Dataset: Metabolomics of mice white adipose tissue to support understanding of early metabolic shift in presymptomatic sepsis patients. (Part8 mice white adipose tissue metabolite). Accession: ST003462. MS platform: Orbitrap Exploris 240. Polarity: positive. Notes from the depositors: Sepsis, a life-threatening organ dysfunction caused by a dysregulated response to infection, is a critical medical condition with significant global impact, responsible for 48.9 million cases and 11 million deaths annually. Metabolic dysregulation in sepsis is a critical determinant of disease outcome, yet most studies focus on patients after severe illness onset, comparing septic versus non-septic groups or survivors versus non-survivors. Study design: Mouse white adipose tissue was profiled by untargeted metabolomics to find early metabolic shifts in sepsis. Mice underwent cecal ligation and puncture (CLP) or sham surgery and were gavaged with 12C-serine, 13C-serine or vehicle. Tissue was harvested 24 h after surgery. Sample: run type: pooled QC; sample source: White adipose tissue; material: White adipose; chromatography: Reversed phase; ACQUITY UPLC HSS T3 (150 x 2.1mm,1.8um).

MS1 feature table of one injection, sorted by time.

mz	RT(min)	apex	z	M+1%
822.735	6.07	2.8e5	3	141
469.277	6.07	2.0e5	-	-
616.690	6.07	1.7e5	-	-
171.114	6.07	9.9e4	-	-
302.219	6.08	6.2e5	-	-
280.129	6.08	5.0e5	-	-
423.001	6.08	5.0e5	2	50
423.252	6.08	4.6e5	-	-
434.780	6.08	3.2e5	2	30
571.286	6.09	3.9e5	2	68
609.848	6.09	3.8e5	2	63
494.272	6.09	3.2e5	-	-
714.680	6.09	3.1e5	3	123
350.217	6.09	2.5e5	-	-
500.259	6.09	2.0e5	2	59
328.160	6.09	1.7e5	-	-
406.901	6.09	1.4e5	3	57
407.265	6.09	1.3e5	-	-
128.107	6.09	8.9e4	-	-
336.159	6.09	7.7e4	-	-
294.145	6.11	4.5e5	-	-
332.218	6.11	2.0e5	-	-
594.842	6.11	1.5e5	-	-
690.380	6.11	1.2e5	2	76
152.128	6.11	8.9e4	-	-
863.675	6.11	7.5e4	-	-
676.358	6.12	4.5e5	2	63
426.756	6.12	4.2e5	-	-
135.102	6.12	3.7e5	-	-
222.149	6.12	3.6e5	-	-
113.096	6.12	3.4e5	-	-
426.505	6.12	3.3e5	-	-
117.091	6.12	2.7e5	-	-
359.265	6.12	2.7e5	-	-
158.118	6.12	2.6e5	-	-
388.254	6.12	2.6e5	-	-
497.277	6.12	2.5e5	2	54
568.338	6.12	2.2e5	-	-
157.083	6.12	2.1e5	-	-
95.085	6.12	1.6e5	-	-
203.091	6.12	1.1e5	-	-
519.973	6.12	1.1e5	-	-
219.123	6.12	8.3e4	-	-
740.295	6.12	7.3e4	-	-
241.095	6.12	7.2e4	-	-
225.121	6.13	6.3e5	1	12
263.142	6.13	4.6e5	-	-
601.330	6.13	4.0e5	2	66
313.186	6.13	3.2e5	-	-
223.108	6.13	1.7e5	-	-
290.171	6.13	1.7e5	-	-
115.075	6.13	1.6e5	-	-
177.112	6.13	1.6e5	-	-
348.177	6.13	1.3e5	-	-
414.236	6.14	4.4e5	3	67
203.139	6.14	2.4e5	-	-
466.266	6.14	2.4e5	-	-
401.251	6.14	1.9e5	-	-
276.134	6.14	1.7e5	-	-
419.244	6.14	1.1e5	-	-
69.070	6.14	8.6e4	-	-
334.730	6.14	7.3e4	-	-
585.292	6.15	8.7e5	3	91
314.181	6.15	7.2e5	-	-
297.154	6.15	5.9e5	-	-
227.079	6.15	3.3e5	-	-
435.271	6.15	2.2e5	-	-
388.234	6.15	1.7e5	-	-
352.187	6.15	1.6e5	-	-
282.170	6.15	1.6e5	-	-
508.273	6.15	1.4e5	-	-
130.086	6.15	1.3e5	-	-
163.133	6.15	1.3e5	-	-
302.207	6.15	1.2e5	-	-
667.950	6.15	1.1e5	2	86
522.303	6.15	9.5e4	-	-
405.777	6.15	9.3e4	-	-
334.479	6.15	8.8e4	-	-
320.161	6.15	8.0e4	-	-
368.229	6.16	5.6e5	1	19
229.155	6.16	5.4e5	1	13
387.272	6.16	4.9e5	-	-
295.165	6.16	3.4e5	-	-
445.636	6.16	2.4e5	3	75
721.410	6.16	2.0e5	-	-
387.296	6.16	1.5e5	-	-
179.128	6.16	1.4e5	-	-
141.091	6.16	1.4e5	-	-
828.412	6.16	8.9e4	-	-
184.144	6.16	8.2e4	-	-
532.061	6.17	7.0e5	-	-
612.665	6.17	6.2e5	3	82
574.617	6.17	4.5e5	3	91
302.219	6.17	3.8e5	-	-
546.609	6.17	3.4e5	3	66
726.050	6.17	2.2e5	-	-
827.741	6.17	1.9e5	-	-
715.403	6.17	1.5e5	-	-
88.968	6.17	1.2e5	-	-
726.719	6.17	1.0e5	-	-
